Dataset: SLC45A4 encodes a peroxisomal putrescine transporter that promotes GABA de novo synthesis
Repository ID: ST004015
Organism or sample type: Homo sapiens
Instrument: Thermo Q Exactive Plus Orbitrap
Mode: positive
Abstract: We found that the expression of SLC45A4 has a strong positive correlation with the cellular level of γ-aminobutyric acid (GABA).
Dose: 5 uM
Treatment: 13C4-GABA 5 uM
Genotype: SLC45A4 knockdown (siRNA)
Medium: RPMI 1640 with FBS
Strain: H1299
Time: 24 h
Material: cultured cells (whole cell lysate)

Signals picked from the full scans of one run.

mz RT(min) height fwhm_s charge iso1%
497.154 6.18 8.9e4 9 - -
476.866 6.18 8.5e4 6 - -
574.880 6.18 6.5e4 7 - -
488.807 6.18 5.4e4 8 - -
319.881 6.18 5.0e4 4 - -
379.130 6.18 3.4e4 4 - -
550.895 6.19 2.1e5 13 - -
376.787 6.19 2.0e5 8 - -
257.192 6.19 1.7e5 6 - -
530.817 6.19 1.5e5 7 - -
432.840 6.19 1.5e5 11 - -
266.151 6.19 1.5e5 10 - -
136.890 6.19 7.1e4 3 - -
376.805 6.19 6.6e4 6 - -
436.808 6.19 6.2e4 6 - -
316.785 6.19 5.5e4 7 - -
290.144 6.19 5.3e4 12 - -
335.955 6.19 4.6e4 7 - -
636.719 6.19 4.5e4 5 - -
570.752 6.19 4.2e4 4 - -
178.879 6.19 6.9e4 7 - -
614.815 6.19 5.2e4 5 - -
287.125 6.19 4.2e4 8 - -
450.870 6.19 3.9e4 5 - -
139.988 6.19 3.5e4 3 - -
317.114 6.20 2.4e5 10 - -
334.864 6.20 2.0e5 14 - -
280.913 6.20 1.4e5 11 - -
277.104 6.20 1.3e5 15 - -
409.271 6.20 1.2e5 9 - -
428.035 6.20 8.9e4 15 - -
166.667 6.20 5.1e4 6 - -
303.120 6.20 4.4e4 11 - -
634.891 6.20 4.2e4 7 - -
313.899 6.20 1.6e5 11 - -
329.208 6.20 1.3e5 13 - -
438.937 6.20 8.0e4 16 - -
672.828 6.20 5.3e4 10 - -
208.110 6.20 4.6e4 4 - -
216.868 6.20 3.9e4 7 - -
249.052 6.21 1.2e5 10 - -
382.113 6.21 1.1e5 10 - -
81.988 6.21 9.4e4 11 - -
266.115 6.21 9.4e4 10 - -
438.787 6.21 9.1e4 8 - -
184.073 6.21 9.0e4 9 - -
232.102 6.21 7.7e4 14 - -
454.915 6.21 6.2e4 16 - -
606.860 6.21 4.8e4 5 - -
214.963 6.22 2.6e5 20 - -
198.950 6.22 2.0e5 19 - -
354.081 6.22 7.6e4 14 - -
508.884 6.22 4.5e4 7 - -
238.982 6.22 2.5e5 19 - -
334.920 6.22 6.6e4 17 - -
273.109 6.22 4.5e4 11 - -
256.154 6.22 3.8e4 3 - -
331.151 6.23 6.4e4 15 - -
437.942 6.23 6.1e4 16 - -
298.948 6.23 4.7e4 17 - -
197.955 6.23 1.3e5 17 - -
285.182 6.23 8.4e4 12 - -
190.055 6.23 8.2e4 15 - -
514.841 6.23 4.3e4 5 - -
217.047 6.23 3.9e4 11 - -
518.940 6.23 3.4e4 8 - -
239.977 6.24 2.8e5 19 - -
292.853 6.24 9.1e4 14 - -
179.035 6.24 5.8e4 3 - -
316.087 6.24 5.4e4 13 - -
252.918 6.24 1.6e5 15 - -
202.097 6.24 7.1e4 5 - -
200.971 6.24 3.7e4 6 - -
224.186 6.25 1.7e5 8 - -
336.862 6.25 6.0e4 13 - -
187.120 6.25 4.6e4 6 - -
247.094 6.25 3.6e4 3 - -
275.119 6.25 3.8e4 8 - -
129.139 6.26 5.8e4 27 - -
390.830 6.26 4.5e4 11 - -
223.191 6.27 2.1e5 6 - -
78.107 6.27 4.8e4 8 - -
157.097 6.28 5.7e4 10 - -
339.965 6.28 4.4e4 16 - -
329.052 6.28 4.1e4 10 - -
394.930 6.29 6.5e4 15 - -
410.907 6.29 6.0e4 14 - -
163.125 6.29 3.9e4 3 - -
170.155 6.29 1.3e5 7 - -
99.092 6.29 4.5e4 20 - -
162.114 6.29 4.2e4 4 - -
164.141 6.30 1.8e5 7 - -
155.154 6.30 3.8e4 3 - -
166.135 6.30 9.1e4 6 - -
94.046 6.30 5.3e4 14 - -
414.963 6.30 4.0e4 7 - -
120.056 6.30 3.7e4 12 - -
167.142 6.31 6.9e4 6 - -
297.903 6.31 5.5e4 22 - -
381.253 6.31 5.1e4 21 - -
381.987 6.31 4.7e4 15 - -
492.907 6.31 4.0e4 8 - -
243.178 6.31 3.5e4 15 - -
255.097 6.32 3.9e4 9 - -
100.087 6.32 1.1e5 19 - -
84.045 6.32 3.6e4 17 - -
135.097 6.32 3.4e4 7 - -
472.069 6.32 3.4e4 5 - -
139.988 6.33 5.2e4 4 - -
395.967 6.33 2.3e5 18 - -
231.254 6.33 1.1e5 22 - -
230.248 6.33 5.0e4 17 - -
125.115 6.33 3.6e4 4 - -
207.993 6.33 3.6e4 10 - -
278.122 6.33 3.4e4 5 - -
337.980 6.34 7.7e4 15 - -
296.953 6.35 7.2e4 11 - -
89.060 6.35 3.6e4 8 - -
125.107 6.36 5.7e4 17 - -
205.048 6.36 4.4e4 19 - -
186.112 6.36 3.9e4 10 - -
273.189 6.36 3.5e4 15 - -
155.118 6.36 4.5e4 15 - -
240.953 6.36 3.9e4 11 - -
380.992 6.36 3.8e4 12 - -
340.961 6.37 5.8e4 23 - -
488.046 6.37 4.0e4 9 - -
235.154 6.37 3.8e4 9 - -
158.972 6.37 5.3e4 18 - -
308.063 6.37 3.8e4 12 - -
388.341 6.37 3.6e4 14 - -
401.206 6.38 6.5e4 13 - -
444.379 6.38 6.1e4 17 - -
222.112 6.38 5.3e4 14 - -
148.097 6.38 3.9e4 10 - -
89.080 6.38 5.9e4 15 - -
96.045 6.38 5.1e4 16 - -
192.138 6.38 4.8e4 16 - -
204.053 6.38 4.6e4 14 - -
145.097 6.38 4.3e4 15 - -
184.061 6.38 4.0e4 10 - -
139.988 6.39 5.9e4 5 - -
264.253 6.39 5.7e4 19 - -
256.175 6.39 5.6e4 15 - -
185.059 6.39 5.0e4 17 - -
211.096 6.39 4.4e4 14 - -
283.015 6.39 4.4e4 11 - -
125.986 6.39 3.7e4 9 - -
145.133 6.39 3.7e4 15 - -
343.153 6.40 1.5e5 15 - -
244.190 6.40 5.6e4 11 - -
139.050 6.40 5.5e4 12 - -
327.007 6.40 5.4e4 19 - -
156.138 6.40 5.3e4 14 - -
196.126 6.40 4.9e4 8 - -
310.222 6.40 4.6e4 10 - -
138.091 6.40 3.8e4 8 - -
399.250 6.40 3.5e4 8 - -
82.998 6.40 3.4e4 9 - -
251.185 6.41 2.8e5 13 1 15
158.025 6.41 1.4e5 10 - -
113.071 6.41 3.8e4 13 - -
147.113 6.41 3.8e4 13 - -
165.112 6.41 3.7e4 8 - -
125.028 6.41 3.6e4 11 - -
146.117 6.41 2.8e5 15 - -
332.148 6.41 1.4e5 15 1 22
379.251 6.41 1.3e5 14 - -
226.180 6.41 6.7e4 15 - -
125.071 6.41 6.7e4 13 - -
265.051 6.41 5.5e4 9 - -
117.091 6.41 5.0e4 15 - -
219.174 6.41 4.7e4 14 - -
344.013 6.41 4.6e4 8 - -
157.134 6.41 4.5e4 15 - -
227.076 6.41 3.4e4 11 - -
324.042 6.42 1.1e5 12 - -
288.289 6.42 8.8e4 17 - -
325.036 6.42 8.7e4 11 - -
176.996 6.42 6.5e4 16 - -
359.991 6.42 6.1e4 8 - -
312.930 6.42 5.6e4 13 - -
261.047 6.42 5.2e4 15 - -
284.010 6.42 5.1e4 13 - -
361.183 6.42 4.9e4 11 - -
172.097 6.42 4.9e4 12 - -
247.226 6.42 4.5e4 14 - -
140.107 6.42 4.1e4 18 - -
353.957 6.42 4.0e4 11 - -
223.052 6.42 3.9e4 15 - -
183.149 6.42 3.5e4 14 - -
194.146 6.42 3.4e4 10 - -
308.279 6.42 1.1e5 12 - -
178.123 6.42 8.8e4 8 - -
326.998 6.42 6.1e4 8 - -
301.983 6.42 6.0e4 11 - -
309.041 6.42 4.5e4 10 - -
191.128 6.42 4.1e4 9 - -
143.018 6.42 4.0e4 11 - -
143.036 6.42 3.9e4 11 - -
